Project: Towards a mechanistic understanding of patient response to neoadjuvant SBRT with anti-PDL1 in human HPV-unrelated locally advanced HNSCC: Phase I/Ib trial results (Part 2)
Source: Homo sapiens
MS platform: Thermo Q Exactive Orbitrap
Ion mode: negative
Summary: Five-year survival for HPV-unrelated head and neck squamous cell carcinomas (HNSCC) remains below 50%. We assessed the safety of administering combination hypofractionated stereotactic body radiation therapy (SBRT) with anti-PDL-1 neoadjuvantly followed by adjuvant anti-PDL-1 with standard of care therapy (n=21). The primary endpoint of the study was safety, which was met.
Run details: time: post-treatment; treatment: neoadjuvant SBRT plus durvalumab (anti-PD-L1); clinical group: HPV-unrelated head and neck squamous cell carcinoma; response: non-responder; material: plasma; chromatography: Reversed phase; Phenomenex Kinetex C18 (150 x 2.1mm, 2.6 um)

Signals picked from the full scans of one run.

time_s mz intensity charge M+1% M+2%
33 219.011 5.2e5 - - -
33 438.966 1.4e6 - - -
33 440.961 5.5e5 1 18 17
33 294.940 4.3e5 - - -
33 229.958 3.5e5 - - -
34 246.939 1.3e6 - - -
34 439.964 1.3e6 - - -
34 292.945 1.1e6 - - -
34 293.942 9.1e5 - - -
34 307.958 8.8e5 - - -
34 290.944 4.5e5 - - -
34 204.944 3.2e5 - - -
34 247.937 2.6e5 - - -
34 231.457 2.3e5 - - -
34 306.960 1.2e6 - - -
34 203.947 5.1e5 - - -
34 308.955 4.4e5 - - -
34 303.952 2.3e5 - - -
34 202.998 1.9e6 - - -
34 631.992 1.3e6 - - -
34 243.931 6.9e5 - - -
34 407.004 5.6e5 - - -
34 232.988 3.7e5 - - -
34 304.960 2.9e5 - - -
34 264.952 2.8e5 - - -
34 633.993 2.8e5 - - -
35 436.965 6.0e5 - - -
35 100.998 6.8e5 - - -
35 190.797 2.9e5 - - -
36 95.005 1.9e6 - - -
36 84.020 1.5e6 - - -
36 199.941 9.6e5 - - -
36 194.926 8.4e5 - - -
36 128.010 7.7e5 - - -
36 248.934 5.0e5 - - -
36 628.992 4.3e5 1 31 -
36 627.984 3.8e5 - - -
36 533.925 3.5e5 - - -
36 216.478 3.1e5 - - -
36 406.992 2.7e5 - - -
36 534.932 2.4e5 - - -
36 96.959 1.5e7 - - -
36 87.007 1.5e7 1 3 1
36 217.475 4.7e6 2 17 -
36 630.993 2.4e6 - - -
36 435.958 2.3e6 - - -
36 391.032 2.1e6 1 15 -
36 112.936 2.1e6 - - -
36 202.949 1.2e6 - - -
36 238.833 1.0e6 - - -
36 632.989 9.9e5 - - -
36 536.933 7.6e5 1 53 47
36 383.047 7.5e5 - - -
36 130.997 6.5e5 - - -
36 261.942 6.4e5 - - -
36 98.954 6.2e5 - - -
36 310.969 5.1e5 - - -
36 390.036 4.8e5 - - -
36 155.950 3.0e5 - - -
36 352.997 2.8e5 - - -
36 341.898 2.8e5 - - -
36 175.952 2.2e5 - - -
36 200.948 2.2e5 - - -
36 191.019 1.4e9 1 7 1
36 111.007 4.6e7 1 5 1
36 173.008 2.1e7 1 6 2
36 129.018 1.1e7 1 5 -
36 147.029 5.9e6 1 6 -
36 85.028 5.4e6 1 4 -
36 154.997 1.3e6 - - -
36 518.960 9.8e5 1 13 -
36 191.239 7.6e5 - - -
36 502.983 7.3e5 - - -
36 101.023 6.7e5 - - -
36 244.938 5.6e5 - - -
36 207.015 5.1e5 - - -
36 190.801 4.9e5 - - -
36 99.018 4.3e5 - - -
36 230.030 4.1e5 - - -
36 218.477 4.0e5 - - -
36 73.028 3.6e5 - - -
36 91.029 2.7e5 - - -
36 354.994 2.6e5 - - -
36 152.916 2.5e5 - - -
37 133.013 6.0e5 - - -
37 288.987 7.1e6 1 10 -
37 274.972 6.6e6 1 6 -
37 613.020 5.3e6 1 18 7
37 273.010 3.4e6 1 13 -
37 168.998 3.3e6 - - -
37 258.994 2.7e6 1 16 -
37 597.043 2.6e6 1 27 15
37 405.016 2.4e6 1 33 -
37 184.976 2.2e6 - - -
37 246.977 2.2e6 - - -
37 205.035 1.8e6 - - -
37 154.983 1.2e6 - - -
37 170.960 1.1e6 - - -
37 209.993 1.1e6 - - -
37 126.987 8.2e5 - - -
37 212.989 8.0e5 - - -
37 230.982 7.9e5 - - -
37 228.966 7.1e5 - - -
37 142.965 6.4e5 - - -
37 145.013 5.9e5 - - -
37 202.987 5.9e5 - - -
37 170.996 5.5e5 - - -
37 231.000 4.9e5 - - -
37 244.998 4.7e5 - - -
37 420.993 3.9e6 1 14 -
37 176.935 2.6e5 - - -
37 229.012 2.2e5 - - -
37 96.968 1.8e7 - - -
37 146.045 4.8e6 1 6 -
37 248.978 4.3e6 - - -
37 405.028 3.1e6 - - -
37 78.957 2.9e6 - - -
37 264.943 1.9e6 - - -
37 134.893 1.2e6 - - -
37 144.954 7.7e5 - - -
37 282.916 5.3e5 - - -
37 136.890 4.2e5 - - -
37 132.029 2.7e5 - - -
38 270.960 4.3e6 - - -
38 154.927 3.0e6 - - -
38 213.001 2.8e6 1 7 -
38 197.807 2.1e6 - - -
38 162.838 1.9e6 - - -
38 160.841 1.9e6 - - -
38 328.919 1.7e6 - - -
38 195.810 1.6e6 - - -
38 132.945 1.4e6 - - -
38 272.957 1.3e6 - - -
38 212.886 1.2e6 - - -
38 199.804 1.0e6 - - -
38 330.916 9.3e5 - - -
38 330.801 8.4e5 - - -
38 165.836 8.2e5 - - -
38 163.839 7.9e5 - - -
38 196.842 5.7e5 - - -
38 386.877 5.5e5 - - -
38 135.029 5.2e5 - - -
38 296.038 4.2e5 - - -
38 164.835 4.2e5 - - -
38 134.942 4.0e5 - - -
38 195.050 3.8e5 - - -
38 198.839 3.6e5 - - -
38 199.968 2.5e5 - - -
38 92.927 5.6e7 - - -
38 94.924 3.8e7 - - -
38 268.801 1.4e7 - - -
38 270.798 8.7e6 - - -
38 266.804 8.7e6 - - -
38 150.885 6.1e6 - - -
38 152.883 5.7e6 - - -
38 210.842 3.8e6 - - -
38 326.760 3.7e6 - - -
38 328.757 2.9e6 - - -
38 208.845 2.9e6 - - -
38 272.795 2.7e6 - - -
38 212.839 1.9e6 - - -
38 154.880 1.9e6 - - -
38 290.775 1.2e6 - - -
38 175.024 8.5e5 - - -
38 234.868 6.9e5 - - -
38 328.804 6.6e5 - - -
38 96.921 6.9e6 - - -
38 145.049 5.7e6 1 6 -
38 288.778 4.2e6 - - -
38 278.830 3.0e6 - - -
38 276.833 2.2e6 - - -
38 138.874 2.1e6 - - -
38 136.876 2.0e6 - - -
38 280.827 1.4e6 - - -
38 292.845 1.0e6 - - -
38 220.871 9.8e5 - - -
38 336.788 7.4e5 - - -
39 89.023 1.0e8 1 3 1
39 146.982 1.7e7 - - -
39 201.037 1.3e7 - - -
39 80.915 1.3e7 - - -
39 78.917 1.2e7 - - -
39 102.955 1.2e7 - - -
39 148.979 5.5e6 - - -
39 104.952 4.1e6 - - -
39 286.861 1.2e6 - - -
39 302.874 1.1e6 - - -
39 300.877 1.0e6 - - -
39 218.873 1.0e6 - - -
39 288.858 1.0e6 - - -
39 228.902 7.8e5 - - -
39 242.918 7.6e5 - - -
39 160.914 6.4e5 - - -
39 190.932 5.7e5 - - -
39 316.890 5.4e5 - - -
39 244.915 5.2e5 - - -
39 230.899 4.9e5 - - -
39 162.911 4.8e5 - - -
39 296.890 4.4e5 - - -
39 256.934 3.7e5 - - -
